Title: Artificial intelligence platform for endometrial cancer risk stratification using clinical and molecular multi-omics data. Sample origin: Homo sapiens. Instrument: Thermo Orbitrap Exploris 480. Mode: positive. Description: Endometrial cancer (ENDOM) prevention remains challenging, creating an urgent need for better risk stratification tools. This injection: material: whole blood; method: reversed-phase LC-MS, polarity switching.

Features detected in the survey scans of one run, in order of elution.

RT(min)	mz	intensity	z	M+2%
9.15	501.394	6.0e6	1	-
9.15	522.356	5.6e6	1	-
9.15	796.586	5.6e6	1	14
9.15	573.451	5.4e6	1	-
9.15	788.557	4.3e6	1	21
9.15	816.622	3.5e6	1	-
9.15	591.462	3.3e6	1	-
9.15	535.398	3.2e6	1	-
9.15	87.177	3.2e6	-	-
9.15	263.237	3.1e6	1	-
9.15	84.398	3.0e6	-	-
9.15	337.274	2.5e6	-	-
9.15	493.389	2.4e6	1	-
9.15	819.608	2.3e6	-	-
9.15	281.248	2.1e6	-	-
9.15	489.355	1.8e6	-	-
9.15	491.373	1.8e6	-	-
9.15	856.581	1.8e6	-	-
9.15	299.258	1.7e6	-	-
9.15	85.175	1.7e6	-	-
9.15	613.444	1.6e6	-	-
9.15	87.288	1.6e6	-	-
9.15	377.341	1.6e6	-	-
9.15	487.279	1.6e6	-	-
9.15	582.423	1.6e6	-	-
9.15	245.227	1.4e6	-	-
9.15	832.581	1.4e6	-	-
9.15	293.248	1.4e6	-	-
9.15	482.359	1.3e6	-	-
9.15	583.255	1.3e6	-	-
9.15	487.339	1.3e6	-	-
9.15	463.339	1.3e6	-	-
9.15	746.605	1.2e6	1	-
9.15	465.357	1.2e6	-	-
9.15	533.382	1.2e6	-	-
9.15	754.535	1.2e6	-	-
9.15	824.624	1.1e6	-	-
9.15	459.383	1.1e6	-	-
9.15	543.402	1.1e6	-	-
9.15	559.396	1.1e6	-	-
